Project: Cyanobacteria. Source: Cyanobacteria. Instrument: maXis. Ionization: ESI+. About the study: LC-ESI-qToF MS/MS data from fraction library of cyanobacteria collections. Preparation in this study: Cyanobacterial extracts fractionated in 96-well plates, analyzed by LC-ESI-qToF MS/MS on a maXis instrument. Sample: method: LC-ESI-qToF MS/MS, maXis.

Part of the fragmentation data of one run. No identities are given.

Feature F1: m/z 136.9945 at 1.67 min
61.977 9
97.993 28
100.005 11
107.001 57
109.007 10
116.005 100
117.006 8
117.961 8
125.011 17
128.017 10
130.966 5
133.028 8
134.941 19
134.984 16

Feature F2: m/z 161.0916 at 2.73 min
54.068 55
97.105 46
97.970 52
108.034 73
111.119 100
113.046 66
115.071 46
116.008 62
116.096 47
117.003 58
117.041 55
117.940 67
118.000 47
121.079 74
126.970 48
144.005 49
152.068 53
159.111 68

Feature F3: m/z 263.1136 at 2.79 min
138.981 8
151.090 8
158.968 8
162.094 8
174.018 8
183.081 49
184.085 18
185.114 100
186.036 8
187.963 10
191.083 8
201.085 7
217.092 8
221.010 8
222.096 8
229.071 9
261.131 12
261.195 11

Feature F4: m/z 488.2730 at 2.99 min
154.127 32
177.130 32
207.059 32
215.150 33
257.118 33
284.117 32
295.758 33
297.942 32
315.123 34
318.098 34
363.709 35
413.269 57
430.293 41
448.177 35
457.162 35
470.292 100
486.260 50
486.327 37

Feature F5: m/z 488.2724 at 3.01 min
136.043 32
193.045 30
295.084 30
299.120 31
307.883 30
331.150 30
363.071 31
406.651 30
413.267 41
414.264 40
461.971 34
462.150 31
468.711 31
470.281 100
486.140 35
486.183 34
486.244 34
486.296 44

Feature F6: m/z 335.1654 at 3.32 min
178.013 20
179.964 21
180.093 23
214.928 22
217.158 27
227.051 22
233.186 34
237.163 22
243.159 22
252.913 22
257.983 35
279.234 22
287.130 22
295.799 20
297.152 23
320.138 20
330.954 24
333.205 100

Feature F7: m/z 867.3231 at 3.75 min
92.882 6
131.899 6
315.197 5
399.220 5
437.194 13
453.022 7
453.166 100
454.169 41
455.162 16
461.119 6
496.910 6
573.206 5
665.333 7
698.158 6
763.735 5
793.932 6
824.927 5
831.445 6

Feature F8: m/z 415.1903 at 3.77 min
117.070 10
119.085 100
120.089 11
129.057 12
135.082 17
160.041 10
214.085 16
223.964 11
250.181 10
257.153 9
299.831 10
302.182 9
352.919 9
355.147 15
361.223 9
369.861 9
406.499 10
413.258 13

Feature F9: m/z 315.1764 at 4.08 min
128.976 26
145.106 20
162.039 20
166.927 21
171.121 20
191.023 23
216.170 22
225.255 20
242.917 28
254.111 24
257.073 27
257.198 29
272.135 37
275.200 45
297.184 69
298.184 22
299.197 21
313.176 100

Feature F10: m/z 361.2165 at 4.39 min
113.062 83
119.087 85
149.130 86
157.091 78
160.890 75
173.132 76
185.962 75
197.106 81
201.791 100
213.073 73
234.906 75
258.789 86
261.186 75
264.173 90
265.982 85
269.117 80
286.302 83
327.235 75

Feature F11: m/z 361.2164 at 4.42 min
104.125 60
119.092 89
153.093 69
158.970 60
188.979 67
207.176 69
263.940 61
285.141 63
301.923 63
305.179 65
305.801 61
307.918 71
315.182 65
342.023 68
345.177 63
353.989 71
359.180 64
359.228 100

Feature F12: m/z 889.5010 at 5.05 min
165.057 100
172.982 92
250.085 75
417.202 88
503.789 70
606.880 73
662.743 73
687.404 80
777.198 68
777.242 70
791.164 75
807.703 85
812.972 77
813.012 88
817.740 77
839.003 72
868.550 78
885.916 90

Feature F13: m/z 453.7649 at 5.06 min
148.036 75
183.102 97
232.096 77
249.031 80
277.099 82
295.104 75
299.159 75
333.929 87
344.904 98
356.243 82
369.045 93
375.265 85
377.868 80
389.222 100
396.100 90
427.871 97
436.236 77
443.658 93

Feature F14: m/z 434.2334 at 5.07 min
109.100 40
121.068 41
137.022 39
166.071 38
177.114 68
200.110 53
220.185 39
224.921 39
341.096 43
359.866 39
367.201 51
387.222 44
391.196 37
411.873 37
423.264 50
431.253 41
431.745 45
432.241 100

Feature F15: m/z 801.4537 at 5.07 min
185.076 98
317.203 80
403.122 72
432.266 70
444.912 81
534.880 70
537.752 74
546.962 70
599.318 70
608.336 98
624.832 94
628.769 74
670.167 100
678.265 74
684.781 96
704.578 78
756.048 98
799.443 98

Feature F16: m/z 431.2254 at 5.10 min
66.085 63
176.987 74
189.105 71
221.137 71
254.139 63
271.141 84
309.145 68
331.189 60
349.189 60
353.184 68
359.994 62
367.212 62
367.704 100
374.259 87
385.212 79
397.222 72
413.219 94
429.183 63

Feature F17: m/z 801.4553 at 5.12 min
242.920 82
353.225 100
357.138 94
407.179 93
413.292 100
437.109 91
446.316 100
508.809 89
665.806 87
675.904 82
684.563 100
691.773 83
702.382 93
757.023 85
765.243 85
788.932 87
789.100 96
791.965 91

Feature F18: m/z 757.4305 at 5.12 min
282.064 77
369.160 77
385.775 72
407.177 70
428.246 84
452.048 79
474.364 72
477.325 74
587.392 95
600.220 72
644.285 74
657.696 86
694.482 81
698.300 79
717.672 79
721.949 100
733.293 72
754.500 74

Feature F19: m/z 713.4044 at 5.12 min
158.970 69
165.167 66
186.098 68
243.926 64
293.060 74
294.916 68
398.926 60
435.289 79
457.085 61
507.835 64
529.074 82
536.033 69
547.410 76
600.337 66
621.241 63
623.123 71
659.341 69
710.481 100

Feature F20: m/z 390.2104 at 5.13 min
141.054 47
235.886 49
238.083 46
273.125 47
276.063 45
278.240 44
281.937 47
293.090 56
297.156 46
302.940 45
303.273 47
318.918 71
328.906 72
338.905 58
350.985 63
387.219 100
387.726 85
388.347 44

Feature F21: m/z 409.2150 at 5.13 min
129.981 83
161.128 64
165.088 65
179.039 64
199.764 100
216.123 77
233.186 77
249.148 59
259.113 64
275.138 81
285.891 71
287.171 61
321.104 64
340.071 61
344.944 59
371.420 62
406.312 78
407.305 62

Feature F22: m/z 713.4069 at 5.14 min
211.203 100
226.958 75
233.037 79
277.208 75
278.888 86
298.096 84
301.142 95
343.187 75
354.157 91
354.851 91
388.234 75
505.291 79
580.951 86
589.734 77
610.735 77
640.759 75
648.566 84
680.460 82

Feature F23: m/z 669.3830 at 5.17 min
139.073 64
199.095 82
226.945 64
246.126 63
323.133 64
341.214 96
389.258 68
395.282 74
479.711 71
491.478 88
500.462 64
503.182 77
516.090 68
519.823 63
528.462 66
581.461 73
622.006 74
626.813 100

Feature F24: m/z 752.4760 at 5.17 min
117.092 87
159.103 85
233.186 92
247.173 98
269.026 87
270.994 79
277.212 81
350.285 85
354.915 79
388.246 83
406.078 100
542.249 96
572.726 85
575.544 79
651.703 87
655.723 85
660.860 79
750.407 90

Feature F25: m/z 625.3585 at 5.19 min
123.080 67
175.094 61
179.082 73
192.178 64
199.096 78
201.009 67
211.097 91
231.091 69
233.159 75
311.098 91
366.200 79
374.126 97
395.104 64
443.722 63
482.794 87
494.151 63
529.309 61
623.406 100

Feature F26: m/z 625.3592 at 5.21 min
170.089 71
171.061 100
200.096 64
220.933 86
264.132 71
286.177 63
315.186 76
324.903 72
341.215 65
391.199 92
476.208 72
510.094 76
528.279 76
551.282 82
593.355 64
593.981 71
610.976 69
611.153 69

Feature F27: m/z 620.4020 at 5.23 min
121.066 90
133.094 88
188.067 75
209.120 92
234.196 75
253.017 73
275.209 85
323.183 85
359.017 81
363.174 78
379.240 86
397.187 73
397.235 88
450.193 75
533.782 80
603.401 100
604.413 85
610.332 73

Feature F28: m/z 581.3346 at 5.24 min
142.065 68
199.095 76
245.102 68
258.799 76
259.123 70
288.150 86
304.185 68
307.674 67
331.180 80
341.199 67
383.831 68
384.201 77
455.245 71
461.898 68
520.935 71
523.983 68
546.353 70
561.395 100

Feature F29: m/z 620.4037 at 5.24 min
133.084 30
156.078 25
200.104 29
233.191 68
243.128 58
249.145 29
271.165 27
277.212 46
309.200 38
321.236 29
353.233 25
377.401 27
391.984 27
399.825 29
543.821 26
557.796 32
603.413 100
604.409 28

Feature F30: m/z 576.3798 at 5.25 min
121.066 41
133.086 38
233.064 49
234.193 39
264.905 45
278.237 43
340.945 43
349.182 49
358.203 39
369.841 35
390.099 38
443.428 39
462.873 44
466.559 46
467.484 36
517.176 38
559.394 100
563.744 37

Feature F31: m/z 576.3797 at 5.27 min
121.065 100
133.083 82
165.086 84
233.191 80
309.898 69
315.167 51
315.229 52
331.175 48
359.209 48
385.224 53
401.965 62
419.298 48
428.917 48
444.124 48
448.265 51
462.475 57
560.374 78
573.373 52

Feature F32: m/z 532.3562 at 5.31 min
120.110 28
164.994 32
165.090 33
177.117 29
233.187 29
257.073 31
277.220 38
279.147 35
321.249 33
403.237 75
447.275 33
455.211 31
463.996 30
467.260 35
475.279 31
506.813 28
515.362 100
516.357 94

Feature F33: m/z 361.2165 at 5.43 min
107.050 83
134.977 84
157.056 83
158.965 83
199.089 81
199.148 76
207.059 71
215.915 73
239.763 100
249.119 71
258.034 81
264.177 79
294.014 81
295.867 89
298.110 78
300.928 79
306.331 86
359.225 73

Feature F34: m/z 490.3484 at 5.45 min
127.037 53
132.111 100
288.926 53
293.022 55
297.324 55
300.279 53
326.652 52
329.124 49
419.178 70
425.195 52
426.986 48
437.396 48
442.185 48
464.785 55
465.163 54
466.735 71
472.340 65
488.370 92

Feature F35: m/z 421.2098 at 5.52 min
149.025 72
151.005 75
158.980 73
199.058 79
309.150 90
336.948 70
339.195 73
349.953 76
357.070 66
360.652 72
366.915 82
369.007 82
373.194 89
376.184 83
410.380 84
411.226 82
419.241 100
419.282 69

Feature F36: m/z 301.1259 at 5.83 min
97.101 20
116.113 19
140.150 19
155.094 21
165.096 17
175.149 15
189.015 36
205.056 16
213.908 28
215.170 21
239.236 23
243.025 21
245.080 100
246.080 18
246.907 18
260.174 16
281.901 16
294.944 16

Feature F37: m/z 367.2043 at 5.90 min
131.089 51
211.125 57
212.966 51
253.078 47
256.123 55
261.145 49
265.194 46
286.306 74
290.181 53
303.080 48
313.134 56
322.130 71
329.167 48
349.225 100
358.984 54
365.138 58
365.218 81
365.266 76

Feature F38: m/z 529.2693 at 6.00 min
181.013 52
234.023 76
299.136 75
309.103 50
357.168 51
393.862 53
414.333 55
421.723 55
423.265 55
448.062 72
474.330 51
475.145 60
497.040 61
505.247 62
518.839 53
525.374 55
527.287 69
527.319 100

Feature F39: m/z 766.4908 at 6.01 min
132.987 100
163.029 71
171.077 69
217.095 78
226.937 66
242.114 69
247.095 69
275.135 66
287.158 81
301.153 68
451.799 68
477.195 75
519.360 73
534.781 85
558.215 86
566.877 78
603.277 68
701.561 75

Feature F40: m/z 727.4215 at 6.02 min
109.102 65
243.119 72
349.183 71
378.252 67
419.176 100
457.856 65
462.878 67
598.306 72
630.828 68
641.336 94
644.559 67
657.682 68
667.749 67
680.788 72
684.480 81
688.266 74
723.502 67
724.312 72

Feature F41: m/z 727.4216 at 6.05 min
99.042 68
155.072 68
213.125 77
237.077 69
271.168 69
336.123 71
338.162 72
340.178 74
381.444 100
414.268 68
460.679 69
543.282 86
626.260 69
627.019 69
633.440 79
670.807 75
709.445 91
724.500 72

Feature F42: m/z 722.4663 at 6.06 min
192.111 75
214.907 81
247.219 76
248.212 71
298.110 83
355.218 70
398.266 93
399.821 70
427.213 81
444.074 81
511.506 90
517.719 92
531.022 71
640.386 100
667.008 78
673.098 81
682.242 100
705.474 75

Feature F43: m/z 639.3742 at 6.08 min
107.972 53
113.065 76
185.038 61
246.110 59
277.149 60
308.114 60
322.214 72
332.132 67
345.089 68
359.215 59
361.237 100
390.005 57
391.204 57
446.859 56
459.160 69
513.809 68
610.731 61
637.233 80

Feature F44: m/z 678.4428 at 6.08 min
176.979 58
221.140 64
243.112 57
287.155 58
318.094 62
363.238 55
398.298 100
399.209 61
421.110 57
496.246 68
507.733 61
543.868 58
569.135 55
615.229 75
633.400 59
650.114 84
656.880 70
675.440 55

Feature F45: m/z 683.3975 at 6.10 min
271.155 32
299.201 35
301.141 100
325.233 38
332.179 32
359.210 46
401.251 34
407.269 42
410.244 33
449.113 31
450.840 32
515.828 34
614.716 34
639.476 33
654.592 36
659.781 35
662.888 40
669.072 34

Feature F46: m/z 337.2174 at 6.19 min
95.086 9
124.049 9
131.002 10
166.096 27
177.126 100
178.125 13
195.101 10
199.028 9
235.133 21
248.169 12
258.279 9
279.134 11
299.170 10
307.161 9
319.224 16
335.111 9
335.175 9
335.210 13

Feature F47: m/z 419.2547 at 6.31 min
169.107 25
227.192 20
229.074 20
241.075 20
276.212 21
279.054 26
293.244 20
295.063 21
319.224 100
335.188 21
353.202 39
355.267 21
356.875 22
359.225 20
371.025 25
371.202 24
377.086 63
381.091 20

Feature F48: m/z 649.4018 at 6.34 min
48.034 8
129.030 8
143.843 8
207.099 49
252.148 10
335.188 23
337.234 100
338.237 28
345.263 8
353.201 26
354.211 16
371.212 16
393.159 8
463.251 8
507.291 11
507.322 10
631.433 16
646.377 8

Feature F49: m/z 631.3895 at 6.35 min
117.072 5
124.995 5
177.128 6
184.065 5
207.098 10
251.087 5
261.863 6
273.128 5
291.226 5
297.108 5
302.148 5
316.191 5
319.223 100
320.227 35
321.227 5
335.191 5
337.233 13
343.022 5

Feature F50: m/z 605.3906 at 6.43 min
135.121 77
185.119 75
220.924 81
221.190 80
237.095 92
301.128 67
307.220 67
309.156 100
359.202 77
428.040 67
428.217 72
448.859 73
469.129 69
515.172 75
539.143 67
541.331 70
548.164 70
554.056 72

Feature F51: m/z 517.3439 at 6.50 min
165.132 79
174.988 80
203.160 72
265.139 84
336.798 80
362.874 72
391.177 87
391.205 84
405.885 84
415.286 74
422.872 89
433.207 93
437.360 72
438.188 100
449.012 79
495.160 89
506.272 97
514.816 84

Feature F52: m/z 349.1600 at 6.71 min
112.980 35
125.135 44
131.036 40
133.102 39
173.066 38
201.088 35
231.911 47
261.145 37
269.885 37
279.833 46
304.887 38
309.153 59
309.198 50
329.215 42
329.240 35
332.251 37
346.225 35
347.213 100

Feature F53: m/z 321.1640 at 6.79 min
127.880 13
136.113 13
161.098 15
183.172 13
206.123 14
214.828 13
220.129 13
261.148 12
264.219 12
273.118 12
278.881 12
283.135 18
299.893 12
303.748 14
305.245 13
316.162 19
319.159 14
319.225 100

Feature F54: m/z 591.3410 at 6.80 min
125.093 6
159.038 6
193.050 7
273.177 7
299.191 6
314.095 7
315.165 100
316.166 18
321.243 6
333.169 20
334.177 8
383.172 6
423.261 7
461.256 8
484.316 8
513.117 7
569.358 7
587.769 7

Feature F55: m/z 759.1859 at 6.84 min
128.955 8
156.137 8
226.928 8
358.158 9
390.295 8
391.109 100
391.278 18
392.107 38
407.241 8
409.119 9
415.172 10
437.268 8
443.977 8
475.283 9
604.862 8
677.002 8
684.355 8
756.000 8

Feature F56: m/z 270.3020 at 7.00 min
117.917 67
133.978 90
135.049 72
139.846 75
151.149 63
155.141 78
156.946 72
169.055 78
187.927 63
206.958 73
209.091 88
223.203 72
224.023 100
243.159 70
243.301 75
247.122 85
249.078 78
251.121 73

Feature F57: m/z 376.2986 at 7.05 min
183.102 72
201.125 66
248.978 66
249.069 77
251.020 67
255.178 66
261.937 80
267.223 66
275.082 84
277.217 79
293.094 66
299.969 100
309.177 77
322.786 85
329.244 74
333.217 67
340.016 75
356.134 79

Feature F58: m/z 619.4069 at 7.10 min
216.931 68
226.952 54
235.141 57
277.232 52
288.925 100
292.083 56
335.189 54
339.877 68
381.227 71
439.138 52
447.957 64
475.262 55
541.994 52
556.767 71
559.264 56
571.768 56
617.393 52
617.710 61

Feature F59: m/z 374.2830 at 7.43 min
105.955 26
135.044 28
147.081 29
161.090 30
176.995 25
187.031 26
213.809 33
229.219 26
273.178 36
274.732 30
287.215 32
295.275 30
321.193 30
328.165 26
333.250 27
344.206 27
353.163 100
364.776 30

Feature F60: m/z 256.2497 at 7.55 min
91.056 58
102.088 69
117.113 66
129.899 69
130.122 72
149.134 81
172.062 67
181.160 67
184.086 58
187.935 58
196.009 94
197.976 59
209.008 64
213.922 86
215.050 100
224.091 70
245.928 81
254.214 73

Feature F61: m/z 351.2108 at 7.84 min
119.085 53
142.980 54
177.129 70
180.112 100
223.027 45
229.162 49
244.141 59
248.244 45
249.063 75
291.237 60
303.187 53
305.289 70
308.020 47
311.143 49
311.185 52
331.294 51
332.154 46
336.098 62

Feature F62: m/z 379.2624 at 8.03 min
138.005 37
169.016 42
202.007 34
207.091 38
227.046 36
229.198 34
272.948 38
293.033 38
304.669 36
320.228 36
331.853 41
333.182 41
337.201 34
342.215 35
353.720 44
358.260 45
374.919 34
377.307 100

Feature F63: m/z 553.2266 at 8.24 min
161.035 82
163.054 68
166.100 76
292.086 68
316.145 66
335.150 81
355.189 69
389.730 66
390.839 71
394.475 75
412.334 74
419.191 100
456.410 91
507.302 74
518.345 68
532.886 76
537.994 68
550.325 69

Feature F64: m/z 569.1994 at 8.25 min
105.076 83
213.044 58
226.952 100
227.189 88
262.079 58
278.201 61
342.871 56
350.892 64
357.925 79
362.916 61
384.315 63
403.287 64
449.284 88
450.288 68
517.873 65
531.408 61
548.874 76
566.944 60

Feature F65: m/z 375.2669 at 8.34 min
114.990 69
198.963 45
218.035 40
220.942 76
242.176 45
246.135 44
246.913 51
286.976 41
305.158 42
331.266 100
331.856 41
333.274 58
335.237 42
343.235 66
348.261 41
349.942 40
356.213 66
373.250 41

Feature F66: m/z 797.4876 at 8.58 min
111.116 6
159.121 8
165.165 8
184.073 100
185.077 6
195.003 7
211.174 8
242.932 7
297.863 8
385.158 7
454.808 9
524.489 8
533.451 8
552.395 7
670.725 7
733.719 7
795.027 7
795.528 8

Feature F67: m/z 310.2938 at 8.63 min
44.960 7
93.007 10
97.101 8
102.090 13
116.106 7
130.125 8
131.125 7
175.834 8
175.958 8
184.890 8
203.236 7
205.193 11
226.960 9
228.231 100
229.238 17
230.051 8
270.283 10
295.193 12

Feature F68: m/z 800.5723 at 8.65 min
119.085 11
125.004 12
184.074 100
186.085 8
225.213 9
226.951 8
290.147 8
350.120 9
369.225 8
417.080 8
463.362 9
473.129 8
494.565 14
545.795 13
574.317 13
641.676 8
661.833 9
798.541 14

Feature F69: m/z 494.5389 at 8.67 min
105.072 42
133.085 84
157.101 48
158.965 58
184.213 41
199.126 44
219.102 60
288.918 100
292.906 44
300.234 48
342.148 45
357.183 46
397.718 44
408.241 48
424.903 50
431.175 50
444.464 49
491.318 48

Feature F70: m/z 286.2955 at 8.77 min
102.092 7
107.132 7
113.134 7
122.108 8
127.142 9
181.160 6
193.139 6
234.931 9
240.148 7
244.184 9
253.768 9
265.262 7
268.305 7
272.796 7
273.862 7
284.171 8
284.248 7
284.295 100

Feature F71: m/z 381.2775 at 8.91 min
56.021 56
137.060 62
145.005 56
167.017 62
187.001 63
226.955 61
280.689 69
289.185 70
309.201 73
322.801 65
327.905 61
331.211 77
333.865 100
343.733 69
347.255 69
362.889 84
378.806 72
379.282 59

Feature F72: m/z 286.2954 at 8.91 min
134.996 55
158.965 40
184.211 33
205.187 40
244.253 40
254.133 37
257.249 37
263.799 30
264.880 42
266.258 38
268.298 33
284.299 100

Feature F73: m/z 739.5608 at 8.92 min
142.087 5
158.960 5
306.875 5
339.169 5
364.848 5
381.297 100
382.303 21
383.310 18
386.233 5
387.274 5
403.275 5
425.331 5
483.222 5
504.312 5
588.880 6
643.786 6
647.118 6
710.673 5

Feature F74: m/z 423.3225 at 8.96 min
215.073 51
220.930 43
221.937 47
250.163 53
259.087 52
270.961 48
288.917 100
307.195 54
313.198 82
352.680 50
354.184 57
357.219 69
358.241 46
380.997 44
381.286 47
394.289 56
413.240 58
420.334 46
